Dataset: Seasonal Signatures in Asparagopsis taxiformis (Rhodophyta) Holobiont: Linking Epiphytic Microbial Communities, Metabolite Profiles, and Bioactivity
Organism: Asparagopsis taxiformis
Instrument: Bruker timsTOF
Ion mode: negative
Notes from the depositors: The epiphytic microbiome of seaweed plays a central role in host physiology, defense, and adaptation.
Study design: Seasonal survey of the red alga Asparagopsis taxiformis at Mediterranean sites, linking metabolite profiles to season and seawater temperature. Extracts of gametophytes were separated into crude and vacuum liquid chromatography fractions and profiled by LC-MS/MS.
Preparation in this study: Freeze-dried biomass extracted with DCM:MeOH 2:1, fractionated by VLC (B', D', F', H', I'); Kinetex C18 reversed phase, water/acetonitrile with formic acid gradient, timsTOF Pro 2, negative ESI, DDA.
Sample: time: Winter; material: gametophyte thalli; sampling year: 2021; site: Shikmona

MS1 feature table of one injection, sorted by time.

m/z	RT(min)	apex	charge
305.2488	8.85	3.3e3	-
116.9725	8.85	3.1e3	-
154.9475	8.85	3.0e3	-
521.2196	8.85	2.8e3	-
468.2323	8.85	2.5e3	-
678.2774	8.87	4.2e3	-
172.9580	8.87	3.0e3	-
516.2882	8.90	1.1e4	1
658.2774	8.93	6.1e3	1
255.2331	8.95	2.6e6	1
585.5279	8.95	2.6e4	1
323.2207	8.95	6.7e3	-
467.2302	8.95	6.2e3	-
313.1916	8.95	6.2e3	-
295.2258	8.95	6.0e3	-
337.2360	8.95	5.9e3	-
896.5428	8.95	4.8e3	-
561.4369	8.95	4.7e3	-
496.2820	8.95	4.4e3	1
663.5048	8.95	4.2e3	-
525.2111	8.95	3.7e3	-
681.3212	8.95	3.7e3	-
373.2027	8.95	3.4e3	-
729.6244	8.95	3.2e3	-
413.0155	8.98	5.3e3	-
411.2574	8.98	3.3e3	-
411.0176	8.98	3.0e3	-
415.0131	8.98	2.7e3	-
355.3218	9.01	9.5e3	-
303.2331	9.12	4.4e4	1
281.2487	9.14	6.5e5	1
611.5439	9.14	7.2e3	1
339.2062	9.14	3.3e3	-
655.4212	9.17	6.5e4	1
691.3975	9.17	3.6e4	1
295.2643	9.17	1.3e4	1
888.5750	9.17	2.4e3	1
695.3119	9.26	2.2e4	1
409.2646	9.26	1.3e4	-
681.2962	9.26	1.3e4	-
269.2488	9.29	2.0e5	1
599.5438	9.29	4.0e3	1
415.3066	9.32	1.4e4	-
307.2650	9.35	6.9e3	-
443.2420	9.38	8.9e4	1
172.9106	9.38	2.4e3	-
407.2654	9.48	1.2e5	1
467.2865	9.48	3.6e4	1
453.2708	9.48	2.6e4	1
447.2366	9.48	6.2e3	-
238.9125	9.48	5.0e3	-
658.2771	9.51	3.4e4	1
672.2926	9.51	2.3e4	1
479.3743	9.51	8.3e3	-
305.2488	9.51	4.2e3	-
652.2866	9.51	4.1e3	-
410.2660	9.51	3.4e3	-
507.3694	9.51	3.2e3	-
488.2570	9.51	2.6e3	-
242.1763	9.54	2.6e4	-
715.4582	9.54	3.9e3	1
237.9160	9.54	2.4e3	-
720.2936	9.57	5.3e3	1
328.2860	9.57	4.7e3	-
734.3097	9.57	2.4e3	-
281.1397	9.60	5.4e3	-
295.1551	9.60	4.6e3	-
126.9051	9.64	1.6e5	-
219.1393	9.64	2.4e4	1
157.1234	9.64	1.5e4	-
567.3904	9.67	7.2e3	1
295.2646	9.70	9.6e4	1
339.3272	9.70	4.6e4	1
732.5914	9.70	4.7e3	1
456.2700	9.70	3.8e3	-
563.2484	9.70	2.4e3	1
625.5600	9.70	2.3e3	-
700.3242	9.73	4.0e5	1
516.2883	9.73	6.0e4	1
496.2822	9.73	2.5e4	1
556.3010	9.73	1.9e4	1
391.0212	9.73	1.6e4	1
666.3028	9.73	1.1e4	1
536.2948	9.73	8.4e3	1
305.0037	9.73	8.4e3	-
696.6153	9.73	4.3e3	1
686.3085	9.76	6.5e5	1
369.3012	9.76	6.5e4	1
312.2911	9.76	6.0e4	1
640.3032	9.76	4.9e4	1
676.2791	9.76	4.1e4	1
476.2757	9.76	2.8e4	1
680.3181	9.76	1.8e4	1
405.0371	9.76	1.5e4	1
332.2972	9.76	1.3e4	1
345.0158	9.76	7.3e3	-
560.2787	9.76	4.1e3	-
620.2970	9.76	3.1e3	-
540.2722	9.79	2.5e3	-
658.2775	9.82	5.8e4	1
672.2929	9.82	4.0e4	1
479.3745	9.82	1.2e4	1
488.2574	9.82	7.6e3	-
612.2727	9.82	5.7e3	-
648.2488	9.82	4.1e3	-
448.2430	9.82	3.7e3	-
468.2511	9.82	3.5e3	-
365.3429	9.86	5.8e3	1
473.2808	9.86	4.6e3	-
283.2646	9.92	1.2e6	1
613.5597	9.92	3.0e4	1
757.6562	9.92	4.5e3	-
441.2629	9.98	9.9e3	-
445.3688	10.04	2.6e4	1
309.2805	10.04	1.4e4	1
367.3583	10.07	1.9e4	1
818.3079	10.07	2.9e3	-
239.0603	10.07	2.6e3	-
977.6416	10.11	6.6e3	1
832.3233	10.11	4.3e3	1
963.6255	10.11	3.4e3	1
451.2932	10.14	1.5e4	1
953.5966	10.14	6.5e3	1
313.0791	10.14	4.6e3	-
555.2671	10.14	2.7e3	-
720.2947	10.17	1.0e4	1
328.2859	10.17	6.4e3	-
351.2031	10.17	5.4e3	1
734.3086	10.17	3.8e3	-
405.2862	10.20	1.0e4	1
481.3022	10.20	3.0e3	-
442.2652	10.20	3.0e3	-
626.2703	10.20	3.0e3	-
393.3739	10.23	6.7e3	1
465.3076	10.23	4.5e3	-
456.2716	10.23	3.8e3	-
375.2937	10.26	1.0e5	1
311.2958	10.26	1.4e4	-
310.2759	10.26	5.3e3	-
392.3117	10.26	3.4e3	-
112.9857	10.29	2.2e4	-
405.0368	10.29	8.6e3	-
686.3083	10.33	3.2e5	1
389.3093	10.33	2.6e5	1
700.3240	10.33	1.8e5	1
676.2784	10.33	3.2e4	1
332.2964	10.33	9.4e3	1
391.0211	10.33	8.0e3	-
365.2651	10.33	6.9e3	-
407.3524	10.33	3.1e3	-
655.4232	10.36	4.3e3	1
751.4783	10.36	3.1e3	1
367.2623	10.36	2.9e3	-
523.3927	10.36	2.6e3	-
297.2803	10.42	1.3e4	-
915.5983	10.42	5.3e3	1
519.3908	10.48	3.2e5	1
668.3181	10.51	2.1e4	1
682.3336	10.51	1.4e4	1
837.5733	10.51	1.3e4	1
813.5282	10.51	9.1e3	1
823.5570	10.51	8.1e3	1
662.3271	10.51	4.3e3	-
216.8331	10.51	3.2e3	-
329.2885	10.55	1.3e5	1
663.4878	10.55	6.7e3	1
326.2705	10.64	4.4e4	1
282.2806	10.64	1.0e4	1
344.2809	10.64	1.0e4	1
736.2888	10.64	8.6e3	1
726.2608	10.64	5.4e3	-
734.3091	10.64	4.8e3	1
328.2858	10.64	4.5e3	-
750.3037	10.64	3.6e3	1
365.2846	10.64	2.7e3	-
710.2643	10.64	2.5e3	-
831.6749	10.67	7.4e3	-
721.5005	10.67	4.3e3	1
585.3605	10.67	3.4e3	-
367.1622	10.67	3.4e3	-
788.6725	10.67	3.3e3	-
695.4276	10.70	6.1e3	-
409.3114	10.70	6.1e3	-
525.3108	10.70	2.8e3	-
701.5940	10.74	6.8e5	1
473.3853	10.74	4.0e5	1
785.6695	10.74	3.3e4	1
579.3576	10.74	2.8e4	-
653.4590	10.74	2.0e4	-
476.3866	10.74	1.2e4	-
611.3298	10.74	9.7e3	1
417.3407	10.74	9.3e3	1
590.3390	10.74	6.1e3	-
732.2946	10.74	5.3e3	-
537.3951	10.74	4.4e3	-
515.2818	10.74	3.6e3	-
761.5729	10.74	3.3e3	-
533.4064	10.77	3.0e5	1
641.5731	10.77	1.4e5	1
617.4823	10.77	1.0e5	1
